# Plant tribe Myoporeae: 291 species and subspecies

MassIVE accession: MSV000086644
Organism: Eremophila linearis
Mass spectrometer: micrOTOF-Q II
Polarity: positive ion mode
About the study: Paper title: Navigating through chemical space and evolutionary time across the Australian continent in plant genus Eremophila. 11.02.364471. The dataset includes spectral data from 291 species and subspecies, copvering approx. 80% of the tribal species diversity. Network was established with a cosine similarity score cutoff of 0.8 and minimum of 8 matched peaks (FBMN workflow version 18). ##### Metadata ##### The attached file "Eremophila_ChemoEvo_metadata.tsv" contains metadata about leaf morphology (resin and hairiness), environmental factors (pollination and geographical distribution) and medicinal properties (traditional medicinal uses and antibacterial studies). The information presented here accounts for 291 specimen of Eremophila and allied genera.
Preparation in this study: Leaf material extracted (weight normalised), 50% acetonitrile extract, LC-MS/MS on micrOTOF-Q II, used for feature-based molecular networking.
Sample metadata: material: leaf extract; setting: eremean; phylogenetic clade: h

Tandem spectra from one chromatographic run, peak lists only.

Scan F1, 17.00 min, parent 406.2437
m/z: 371.2204, int: 20.6
m/z: 343.2254, int: 15.1
m/z: 288.2013, int: 32.3
m/z: 287.2002, int: 100.0
m/z: 269.1852, int: 34.8
m/z: 231.1359, int: 56.1
m/z: 213.1286, int: 14.5
m/z: 185.0885, int: 14.5
m/z: 177.0906, int: 72.0
m/z: 163.0737, int: 18.4

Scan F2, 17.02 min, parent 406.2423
m/z: 371.2278, int: 12.7
m/z: 288.2058, int: 26.6
m/z: 287.1985, int: 100.0
m/z: 269.1892, int: 27.1
m/z: 232.1380, int: 14.7
m/z: 231.1378, int: 55.1
m/z: 205.1240, int: 13.0
m/z: 177.0901, int: 44.4
m/z: 163.0730, int: 17.1
m/z: 157.0620, int: 15.5

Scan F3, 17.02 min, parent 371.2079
m/z: 318.1224, int: 42.6
m/z: 287.1907, int: 93.8
m/z: 260.1006, int: 58.1
m/z: 231.1060, int: 100.0
m/z: 229.1424, int: 47.3
m/z: 203.0728, int: 87.6
m/z: 175.0807, int: 49.6
m/z: 159.0795, int: 77.5
m/z: 121.1033, int: 41.9
m/z: 69.0693, int: 58.9

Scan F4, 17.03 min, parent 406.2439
m/z: 371.2271, int: 15.0
m/z: 343.2279, int: 12.4
m/z: 288.2038, int: 24.5
m/z: 287.1992, int: 100.0
m/z: 269.1891, int: 42.0
m/z: 231.1367, int: 60.3
m/z: 191.1064, int: 13.1
m/z: 177.0917, int: 46.9
m/z: 163.0763, int: 13.4
m/z: 157.0651, int: 13.7

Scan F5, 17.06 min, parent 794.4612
m/z: 408.2518, int: 6.8
m/z: 407.2628, int: 28.6
m/z: 406.4171, int: 5.5
m/z: 406.2610, int: 100.0
m/z: 389.2340, int: 7.6
m/z: 372.2238, int: 7.0
m/z: 371.2219, int: 12.8
m/z: 344.2313, int: 21.8
m/z: 343.2236, int: 63.0
m/z: 231.0931, int: 5.7

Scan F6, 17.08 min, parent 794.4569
m/z: 428.1510, int: 7.9
m/z: 408.2630, int: 8.0
m/z: 407.2559, int: 35.1
m/z: 406.2591, int: 100.0
m/z: 389.2296, int: 11.7
m/z: 371.2233, int: 21.6
m/z: 344.2301, int: 12.2
m/z: 343.2254, int: 59.9
m/z: 333.2106, int: 5.9
m/z: 315.1852, int: 8.0

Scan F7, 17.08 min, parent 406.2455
m/z: 371.2193, int: 11.8
m/z: 288.2010, int: 21.9
m/z: 287.1980, int: 100.0
m/z: 270.1905, int: 8.7
m/z: 269.1900, int: 31.5
m/z: 233.1135, int: 9.0
m/z: 231.1381, int: 39.2
m/z: 213.1293, int: 8.3
m/z: 177.0912, int: 40.3
m/z: 163.0743, int: 13.0

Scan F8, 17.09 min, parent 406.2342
m/z: 371.2208, int: 14.4
m/z: 288.2006, int: 22.7
m/z: 287.1969, int: 100.0
m/z: 269.1933, int: 39.1
m/z: 231.1367, int: 41.5
m/z: 213.1258, int: 13.2
m/z: 191.1031, int: 12.1
m/z: 177.0910, int: 43.9
m/z: 163.0745, int: 17.6
m/z: 157.0655, int: 11.7

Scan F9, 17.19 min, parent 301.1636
m/z: 229.1222, int: 100.0
m/z: 215.1335, int: 75.3
m/z: 193.0974, int: 62.3
m/z: 177.0905, int: 70.3
m/z: 173.0976, int: 93.5
m/z: 161.0934, int: 84.8
m/z: 159.0822, int: 69.5
m/z: 131.0804, int: 58.7
m/z: 123.1127, int: 52.9
m/z: 121.0620, int: 51.5

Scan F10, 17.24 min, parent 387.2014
m/z: 314.2198, int: 9.0
m/z: 314.1844, int: 10.1
m/z: 313.1739, int: 28.0
m/z: 217.0891, int: 7.3
m/z: 206.0859, int: 13.8
m/z: 205.0833, int: 32.4
m/z: 201.0845, int: 5.9
m/z: 110.1051, int: 11.2
m/z: 109.1007, int: 100.0
m/z: 67.0531, int: 9.1

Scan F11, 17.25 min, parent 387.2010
m/z: 314.1829, int: 5.0
m/z: 313.1808, int: 33.4
m/z: 229.0831, int: 4.3
m/z: 206.0893, int: 9.7
m/z: 205.0882, int: 29.3
m/z: 203.0695, int: 4.7
m/z: 201.0882, int: 4.6
m/z: 110.1071, int: 4.5
m/z: 109.1010, int: 100.0
m/z: 67.0530, int: 6.0

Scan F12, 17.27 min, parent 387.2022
m/z: 314.1824, int: 4.8
m/z: 313.1783, int: 26.2
m/z: 243.0975, int: 5.5
m/z: 229.0858, int: 5.0
m/z: 205.0872, int: 27.1
m/z: 203.0676, int: 4.8
m/z: 187.0751, int: 3.3
m/z: 110.1039, int: 5.8
m/z: 109.1002, int: 100.0
m/z: 67.0535, int: 8.1
